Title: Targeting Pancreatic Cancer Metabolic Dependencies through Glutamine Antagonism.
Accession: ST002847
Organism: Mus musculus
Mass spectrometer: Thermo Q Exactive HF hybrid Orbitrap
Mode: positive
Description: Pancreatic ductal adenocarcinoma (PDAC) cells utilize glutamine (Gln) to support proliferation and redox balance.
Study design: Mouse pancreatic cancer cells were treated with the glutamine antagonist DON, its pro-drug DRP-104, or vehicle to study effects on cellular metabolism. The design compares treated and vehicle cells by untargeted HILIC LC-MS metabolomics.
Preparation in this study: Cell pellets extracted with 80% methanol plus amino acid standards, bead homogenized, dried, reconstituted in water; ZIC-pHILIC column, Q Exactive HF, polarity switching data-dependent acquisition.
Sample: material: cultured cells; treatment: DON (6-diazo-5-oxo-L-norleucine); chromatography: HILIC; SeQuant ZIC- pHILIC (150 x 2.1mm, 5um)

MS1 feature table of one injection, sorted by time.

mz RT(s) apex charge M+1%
151.0964 13 2.6e5 - -
168.0688 15 4.0e5 - -
123.0554 16 7.7e5 1 3
114.0915 18 1.1e6 1 4
163.1327 18 3.4e5 1 5
213.0981 24 1.1e6 - -
213.0980 31 1.3e6 - -
213.0980 45 1.4e6 - -
213.0980 50 1.5e6 - -
168.0687 57 1.0e6 - -
213.0980 65 1.5e6 - -
213.0980 79 1.6e6 - -
98.0717 85 2.9e5 - -
213.0980 94 1.6e6 - -
233.9146 105 3.6e5 - -
235.9126 113 3.2e5 1 5
213.0979 122 1.6e6 - -
234.0767 124 4.9e6 1 6
146.9802 124 2.2e6 - -
250.0506 124 1.1e6 - -
445.1637 124 6.4e5 1 10
213.0980 129 2.6e6 1 7
214.0905 129 1.6e6 1 6
339.2887 132 3.1e6 1 19
184.0730 132 1.6e6 - -
627.5331 132 1.0e6 1 44
629.5492 132 6.0e5 1 44
311.2573 132 4.1e5 1 19
577.5175 132 3.4e5 1 40
313.2729 132 3.4e5 1 20
603.5332 134 8.7e5 1 38
790.5564 134 7.1e5 1 48
369.3507 134 4.4e5 1 28
625.5171 134 4.1e5 1 48
904.5885 134 3.9e5 1 58
762.5258 134 3.1e5 1 52
601.5174 134 3.0e5 1 56
788.5430 134 2.9e5 1 45
880.5891 134 2.7e5 1 54
703.5730 135 1.7e6 1 39
800.6502 135 3.4e5 1 52
811.6657 135 2.9e5 1 52
746.6042 138 1.6e7 1 41
772.6196 138 7.0e6 1 40
770.6039 138 1.9e6 1 52
504.3223 138 1.0e6 1 31
794.6251 138 7.2e5 1 46
820.6404 138 6.7e5 1 49
732.5867 138 5.0e5 1 48
836.6138 138 2.7e5 1 55
760.5834 140 2.9e7 1 43
786.5992 140 1.9e7 1 43
732.5525 140 1.7e7 1 40
758.5683 140 1.5e7 1 40
718.5729 140 6.3e6 1 39
744.5886 140 5.9e6 1 39
784.5832 140 2.5e6 1 42
814.6298 140 1.7e6 1 45
782.5676 140 1.4e6 - -
768.5879 140 1.3e6 1 45
746.5680 140 9.7e5 1 53
692.5571 140 8.5e5 1 50
812.6142 140 8.4e5 1 55
794.6031 140 8.0e5 1 50
628.1930 140 6.3e5 1 39
742.5728 140 6.1e5 1 46
371.1005 140 6.1e5 1 25
690.5412 140 5.9e5 1 53
811.6017 140 5.3e5 - -
774.5981 140 5.1e5 1 58
792.6094 140 4.3e5 1 51
806.5674 140 3.7e5 1 49
798.6348 140 3.5e5 1 69
554.1742 140 3.3e5 1 43
223.0633 140 3.2e5 - -
122.0185 140 3.0e5 - -
78.0800 140 2.8e5 - -
487.2958 140 2.6e5 1 29
391.2837 142 2.2e7 1 23
149.0232 142 1.4e7 1 6
184.0731 142 4.2e6 - -
704.5208 142 2.8e6 - -
706.5366 142 2.2e6 1 42
279.1585 142 9.8e5 1 15
716.5565 142 8.9e5 1 51
190.0496 142 8.4e5 - -
756.5522 142 8.4e5 1 51
702.2115 142 5.2e5 1 72
776.2298 142 3.8e5 1 68
773.5876 142 3.6e5 - -
121.0284 142 3.5e5 - -
780.5513 142 3.2e5 1 45
371.3147 142 3.1e5 1 21
167.0335 142 3.0e5 - -
355.0693 142 3.0e5 - -
792.5876 142 2.8e5 1 61
71.0862 142 2.6e5 - -
730.5365 144 2.9e6 1 40
472.1120 144 9.4e5 1 17
678.5047 144 8.7e5 1 39
